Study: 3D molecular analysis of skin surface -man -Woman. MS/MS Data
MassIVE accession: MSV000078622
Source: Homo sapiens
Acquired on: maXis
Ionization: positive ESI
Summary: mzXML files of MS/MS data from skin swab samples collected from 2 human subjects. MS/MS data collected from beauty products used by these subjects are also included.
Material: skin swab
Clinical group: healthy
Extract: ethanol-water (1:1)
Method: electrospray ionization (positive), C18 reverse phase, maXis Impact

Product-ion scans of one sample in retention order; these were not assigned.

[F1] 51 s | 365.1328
strong (>30%): 365.1315
medium (5-30%): 130.0455 164.9235 270.9334 276.9254 326.9683 341.2283 344.4271 355.4137

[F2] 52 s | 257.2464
strong (>30%): 103.0794 131.1043 257.2474
medium (5-30%): 107.0850 114.0959 125.9923 135.1193 205.1043 208.9992 246.0608

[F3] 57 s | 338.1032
strong (>30%): 131.0166 220.2033 276.2173 282.0665 291.9593 319.2624 321.2785 321.8817 322.8143 336.1884

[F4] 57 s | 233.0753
strong (>30%): 128.9585 172.1138 187.1420 195.1157 197.0192 231.1729
medium (5-30%): 101.0193 193.0832

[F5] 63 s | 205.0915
strong (>30%): 116.0539 118.0619 130.0640 143.0774 151.0772 159.0923 163.9944 186.9516 188.0697 188.1264

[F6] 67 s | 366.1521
strong (>30%): 158.8386 250.0354 251.1192 266.8994 281.1812 314.0488 316.0201 325.1176 342.2329 357.8758

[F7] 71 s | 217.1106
strong (>30%): 125.0957 186.9268
medium (5-30%): 174.9926

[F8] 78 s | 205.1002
strong (>30%): 117.0570 117.9416 118.0670 142.0635 188.0676 205.1040
medium (5-30%): 116.0645 128.9447 146.0588 189.0716

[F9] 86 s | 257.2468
strong (>30%): 257.2468
medium (5-30%): 95.9767 123.9231 131.1145 162.9994 163.0350 174.1642 203.9969 213.9106 241.1402

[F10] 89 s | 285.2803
strong (>30%): 285.2786
medium (5-30%): 105.9510 163.1545 164.0581 173.1517 187.1700 192.7678 200.7605 215.0909 283.2607

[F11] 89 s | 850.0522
strong (>30%): 353.0311 511.1372 676.0178 762.2359 808.0071 812.1129
medium (5-30%): 483.8863 536.6235 593.1828 711.3041

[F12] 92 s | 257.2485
strong (>30%): 114.0896 131.9592 139.1163 168.9895 257.2455
medium (5-30%): 195.1685 255.2745
weak (<5%): 231.8028

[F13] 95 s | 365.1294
strong (>30%): 202.1873 206.1117 256.0636 284.1292 304.8827 318.0963 331.9575 363.1892

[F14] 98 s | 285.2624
strong (>30%): 89.9291 135.1216 159.1373 173.1519 215.1992 216.2018 229.2130 262.1862 262.2603 283.1103

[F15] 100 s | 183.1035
strong (>30%): 85.9944 95.0547 96.9679 98.9733 104.0869 123.0495 139.9390 141.9582 156.1386 183.0997

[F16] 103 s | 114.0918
strong (>30%): 89.4635 114.0905
medium (5-30%): 79.1008 89.7555 92.2427

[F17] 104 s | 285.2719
strong (>30%): 103.0741 142.0115 151.0036 177.9513 182.1549 193.0970 228.8546 252.8570 278.8662 283.2711

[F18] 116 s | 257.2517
strong (>30%): 145.1212 164.9235 188.1097 213.9687 215.0035 231.9784 236.9520 257.2479
medium (5-30%): 201.1782 255.2329

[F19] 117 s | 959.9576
strong (>30%): 959.9532
medium (5-30%): 534.5235 616.2841 656.0939 714.0303 733.9788 843.4296 897.0885 943.6021 957.9319

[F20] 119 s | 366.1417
strong (>30%): 212.0543 234.9891 279.9208 290.0880 300.8610 306.6818 337.0279 341.1804 346.1467 366.1440

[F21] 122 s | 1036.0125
strong (>30%): 290.8447 435.0424 484.4736 629.0429 751.8591 922.0178 923.0201 943.9984 945.0150
medium (5-30%): 754.0109

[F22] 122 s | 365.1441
strong (>30%): 365.1389
medium (5-30%): 150.8789 199.0638 247.0014 300.1230 307.2714 322.2637 324.1745
weak (<5%): 110.9229 286.0447

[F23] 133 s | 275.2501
strong (>30%): 118.0887 181.0149 184.8915 193.9705 257.2517
medium (5-30%): 202.8330 206.1059 273.2085

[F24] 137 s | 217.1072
strong (>30%): 112.0260 119.0725 217.1043

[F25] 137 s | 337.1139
strong (>30%): 125.1334 150.9348 151.9636 185.9319 225.1149 245.0000 263.0017 301.8766 331.2176 335.2250

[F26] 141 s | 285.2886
strong (>30%): 93.8824 102.0240 185.0458 185.9431 230.1903 247.2244 266.7044 267.2670 281.0110 283.2509

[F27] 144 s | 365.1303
strong (>30%): 107.0315 153.1266 164.0302 201.8536 273.9857 305.7523 305.9298 326.1809 329.0052 344.0471

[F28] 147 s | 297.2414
strong (>30%): 161.0209 183.8160 207.8584 239.2370 257.2466 258.2627 265.1821 275.2819 283.0299
medium (5-30%): 140.0097

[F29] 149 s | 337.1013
strong (>30%): 218.9026 337.1010
medium (5-30%): 82.0395 123.0848 218.8820 245.0004 295.0586 298.8382 335.1855 335.2948

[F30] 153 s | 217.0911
strong (>30%): 144.0777 173.0627 183.1015 198.1549 198.9457 203.8718 214.9335 215.0900 215.1232

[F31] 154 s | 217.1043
strong (>30%): 113.9598 217.1038
medium (5-30%): 112.9169 128.1640 143.0760 144.0825 145.0828 151.9417 165.1895 193.9912

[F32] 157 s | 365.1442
strong (>30%): 208.1057 213.8845 223.1458 236.0065 251.1351 262.1605 299.2273 300.8856 320.7186 337.0502

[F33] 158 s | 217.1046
strong (>30%): 163.0020 183.0989 190.1105 215.0932 217.1010
medium (5-30%): 131.0006 153.0207 183.1528 189.1539 196.9911

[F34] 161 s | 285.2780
strong (>30%): 75.0801 97.1091 187.1747 202.2044 255.0933 265.1888 282.9129 283.1209 283.1502 285.2760

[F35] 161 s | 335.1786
strong (>30%): 261.1528 293.9965 295.1888 317.1854 319.2874

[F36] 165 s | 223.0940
strong (>30%): 100.0693 147.1109 183.0693 198.1382 211.0558 221.0881 223.0954
medium (5-30%): 141.9617 198.2390

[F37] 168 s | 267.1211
strong (>30%): 131.0849 137.0603 151.1503 155.1131 201.0116 216.1373 250.1581 253.0816 265.1226 265.2552

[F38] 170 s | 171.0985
strong (>30%): 111.0089 155.1057 156.1087 169.0541 171.0952

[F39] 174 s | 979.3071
strong (>30%): 254.1880 275.0772 297.0381 332.7595 368.1065 381.0762 470.1507 501.1636 567.0020 598.0848

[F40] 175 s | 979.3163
strong (>30%): 167.0751 501.1566 800.1340
medium (5-30%): 168.1599 425.1281 502.1484 502.1764 503.1540 677.9969 754.7273

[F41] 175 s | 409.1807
strong (>30%): 241.1032 278.1711 280.0877 290.2342 323.0861 361.1176 361.2386 409.1790
medium (5-30%): 107.0500 150.9180

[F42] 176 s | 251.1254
strong (>30%): 251.1219
medium (5-30%): 99.9777 100.8633 151.0720 191.9122 198.0793 206.0374 211.9895 249.1142 249.1455

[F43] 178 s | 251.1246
strong (>30%): 251.1264
medium (5-30%): 147.1229 180.0495 185.2245 191.0391 195.0405 210.0593 234.8427 242.0125 249.1164

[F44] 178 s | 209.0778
strong (>30%): 99.0465 109.0972 124.0849 143.0998 149.0678 151.0353 151.1069 178.0786 189.1265 209.0765

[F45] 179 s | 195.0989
strong (>30%): 85.0061 98.9772 134.0133 138.9472 149.9707 151.0696 176.9675 182.0688 193.0832 195.1012

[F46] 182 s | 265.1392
strong (>30%): 76.8913 115.0588 116.0634 135.0776 175.0768 207.1010 237.1113 249.1065 249.1297 263.1246

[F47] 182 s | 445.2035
strong (>30%): 111.0631 131.0894 145.0540 147.0782 168.0901 229.1194 244.1318 247.1290 265.1457 266.0708

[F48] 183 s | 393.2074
strong (>30%): 393.2076
medium (5-30%): 106.0597 116.0301 149.0241 172.0770 209.0710 227.1384 239.9270 330.0237 371.8350

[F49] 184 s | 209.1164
strong (>30%): 121.0682 124.9733 135.0822 135.1192 143.9940 149.0581 149.0945 191.1433 207.1015 207.1426

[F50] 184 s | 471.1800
strong (>30%): 181.0443 233.8160 234.0930 261.0271 275.0935 289.1905 325.1354 469.2057 469.2790 471.1840

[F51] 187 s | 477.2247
strong (>30%): 261.1621 477.2265
medium (5-30%): 115.0353 141.0596 181.0524 267.1628 330.0743 379.9189 460.2768 475.7035

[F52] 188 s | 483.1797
strong (>30%): 483.1819
medium (5-30%): 160.0575 261.1140 281.1445 319.6535 384.0814 469.2188 470.1721 480.1593 481.2538

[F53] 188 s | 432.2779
strong (>30%): 191.0777 211.0153 221.0516 251.1826 295.0757 360.1120 365.2175 415.2520 416.2614 429.6994

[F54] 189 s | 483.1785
strong (>30%): 483.1811
medium (5-30%): 123.0539 181.0552 199.8875 207.0959 286.1055 323.1398 397.2202 433.1516 449.2547

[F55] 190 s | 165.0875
strong (>30%): 103.0579 109.0537 120.0761 122.0646 149.0169 163.0655

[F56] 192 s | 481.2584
strong (>30%): 131.0849 181.0390 235.0960 265.1399 266.9709 267.1660 283.1555 308.0428 315.1115 481.2521

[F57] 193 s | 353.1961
strong (>30%): 107.0891 177.1317 199.0721 253.0120 311.0930 314.8994 335.2218 347.0617 351.1724 353.1943

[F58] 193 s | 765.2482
strong (>30%): 121.0310 161.0006 297.1270 440.1553 471.1607 494.1237 651.2087 655.6604 748.1359 765.2546

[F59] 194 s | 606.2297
strong (>30%): 149.9951 267.1632 308.1476 358.1882 443.0785 446.6552 518.6705 519.7454 603.2064 604.2016

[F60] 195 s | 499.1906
strong (>30%): 499.1919
medium (5-30%): 122.8927 139.0363 151.0450 181.0477 221.0810 241.1369 271.0992 415.6521 497.3053

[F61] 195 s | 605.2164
strong (>30%): 325.1604 603.2009 605.2208
medium (5-30%): 129.0103 185.1188 225.0942 235.1081 261.0238 279.1389 543.1024

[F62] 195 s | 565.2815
strong (>30%): 323.1512 563.1741 565.2865
medium (5-30%): 167.0749 281.1576 290.1660 293.0856 349.1861 366.1307 415.2180

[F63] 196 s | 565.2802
strong (>30%): 565.2812
medium (5-30%): 205.0415 243.1378 267.1606 268.0680 390.4418 475.1178 501.5934 563.1284 563.2772

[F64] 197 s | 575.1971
strong (>30%): 137.0184 177.8477 265.1497 289.1398 291.1230 299.0583 305.1399 323.1718 431.0743 558.2961

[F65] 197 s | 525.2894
strong (>30%): 137.0483 181.0493 213.0962 267.1628 281.1388 327.1602 404.1440 510.9124 523.7734 525.2901

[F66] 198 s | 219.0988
strong (>30%): 107.0850 115.0566 141.0667 146.0722 181.0122 189.0867 191.0859 201.0944 203.1024 217.1010

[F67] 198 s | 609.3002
strong (>30%): 86.0830 145.0612 173.1282 239.0738 267.1534 308.2210 309.0497 309.1791 454.1612 609.3076

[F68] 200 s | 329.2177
strong (>30%): 141.0737 151.0720 237.0940 329.2165
medium (5-30%): 153.0723 158.0894 159.0870 181.0470 211.0730 256.0762

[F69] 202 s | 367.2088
strong (>30%): 303.8684 307.1455 324.0917 330.2188 345.1068 365.1343 365.1926 367.2077
medium (5-30%): 269.0854 316.2002

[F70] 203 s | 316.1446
strong (>30%): 105.0372 177.0733 192.9888 234.1629 239.1321 241.1461 244.0850 252.1166 281.1509 316.1423

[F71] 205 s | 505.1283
strong (>30%): 505.1253
medium (5-30%): 137.0906 191.1371 194.1548 209.1505 211.1742 212.0515 233.0405 371.2173 443.0869

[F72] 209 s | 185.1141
strong (>30%): 75.0455 127.0398 141.9545 146.9322 157.1399 166.0936 183.1069 185.1161
medium (5-30%): 127.0914 168.1159

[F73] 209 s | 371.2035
strong (>30%): 122.0733 133.1034 135.0799 165.1331 191.1439 209.1559
medium (5-30%): 115.0566 166.0987 231.1396 369.2050

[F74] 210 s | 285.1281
strong (>30%): 123.1177 192.1491 205.1267 225.0492 235.0682 240.0130 267.1885 274.7137 283.1432 285.1279

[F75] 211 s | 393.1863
strong (>30%): 293.1706 393.1888
medium (5-30%): 74.9317 105.0718 121.0243 196.1760 228.0600 325.1960 331.2719 370.6917

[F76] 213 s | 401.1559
strong (>30%): 185.1162 217.0906 217.1276 219.0841 247.0918 307.1982 330.1794 345.2625 383.1501 399.2034

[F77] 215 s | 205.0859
strong (>30%): 94.0194 115.0503 130.0411 173.0629 178.1213 184.0914 203.0685
medium (5-30%): 91.0633 157.1051 186.9596

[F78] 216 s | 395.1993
strong (>30%): 395.2048
medium (5-30%): 151.0670 152.0766 207.1414 212.0948 286.0882 305.1431 309.1544 340.1848 393.1943

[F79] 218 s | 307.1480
strong (>30%): 307.1519
medium (5-30%): 95.0468 134.9641 135.0057 197.0104 215.1462 229.1222 247.1010 263.0824 305.1351

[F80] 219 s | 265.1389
strong (>30%): 105.0719 182.0527 200.0392 207.9645 213.1078 226.0179 231.1460 249.1486 262.3117 263.1224

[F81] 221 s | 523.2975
strong (>30%): 181.0455 307.1451 353.1921 427.1246 476.1595 501.0007 501.2488 520.7624 523.2923 523.3008

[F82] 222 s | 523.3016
strong (>30%): 181.0528 249.0858 325.0888 343.1015 463.2322 485.7315 489.4805 498.4927 521.2803 523.3022

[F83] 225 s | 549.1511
strong (>30%): 549.1590
medium (5-30%): 135.0915 158.0444 180.1163 283.1504 323.1145 337.0999 338.1032 522.5444 547.3039

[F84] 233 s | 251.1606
strong (>30%): 249.1449 251.1620
medium (5-30%): 99.0446 115.9615 144.8672 146.1083 164.0684 171.1176 178.0389 235.1635

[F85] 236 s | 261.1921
strong (>30%): 165.1304 205.1553 261.1954
medium (5-30%): 167.1082 189.1154 219.0554 227.1502 231.1482 259.1190 259.1854

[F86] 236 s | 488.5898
strong (>30%): 190.0883 304.1217 377.1035 410.4983 457.1943 481.2578 484.5736 486.9066 486.9334 488.5863

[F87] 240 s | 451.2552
strong (>30%): 223.0595 249.1575 257.8183 347.1624 353.1025 371.2213 437.2703 449.2319 449.2436 449.2598

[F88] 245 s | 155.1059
strong (>30%): 95.0857 99.0446 109.1029 110.1048 111.0781 111.1200 137.0987 137.1326 155.1085

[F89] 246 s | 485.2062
strong (>30%): 137.0650 165.0923 317.0862 441.1556 442.1682 482.2438 483.2146 483.2528
medium (5-30%): 251.0845 331.8414

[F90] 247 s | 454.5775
strong (>30%): 140.0002 188.0960 241.1154 316.8591 320.1732 327.1195 377.1542 434.2787 451.2703 452.2654

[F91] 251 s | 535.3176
strong (>30%): 199.1281 221.1402 269.1148 323.1214 379.2401 498.6065 513.6105 513.6962 533.3061 535.3203

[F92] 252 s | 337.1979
strong (>30%): 337.1983
medium (5-30%): 193.1122 197.1167 218.1139 237.0622 266.1129 277.1372 319.0415 321.3243 335.1962

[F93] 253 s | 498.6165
strong (>30%): 179.0679 221.1402 243.1438 302.1708 313.1530 331.2033 332.1022 422.2230 434.1250 491.2740

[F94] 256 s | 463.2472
strong (>30%): 285.1262 463.2485
medium (5-30%): 138.0078 149.0628 207.0841 296.1944 300.1743 322.1096 351.1525 399.2133

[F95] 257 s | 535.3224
strong (>30%): 177.1105 199.1282 275.9822 317.1495 362.2300 411.2248 477.2631 478.2593 520.6078 521.6301

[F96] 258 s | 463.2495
strong (>30%): 463.2519
medium (5-30%): 123.0825 203.1051 266.1096 361.1549 437.7029 443.2329 445.9844 450.2249 461.2327

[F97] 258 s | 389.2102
strong (>30%): 243.1283 389.2149
medium (5-30%): 127.0712 199.0860 231.1696 233.1134 259.1781 324.4000 349.1303 369.1390

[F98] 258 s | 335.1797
strong (>30%): 335.1824
medium (5-30%): 137.8326 151.0719 168.0307 168.0539 185.0646 217.1596 230.0573 279.1189 333.1567

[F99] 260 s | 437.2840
strong (>30%): 417.2202 435.2708 437.2866
medium (5-30%): 145.1211 195.1321 306.0234 358.3651 359.0927 394.1079 434.9133

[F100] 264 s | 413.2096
strong (>30%): 119.0857 139.0785 169.0887 212.1181 279.1322 283.0899 312.1433 328.7701 411.2048 413.2153
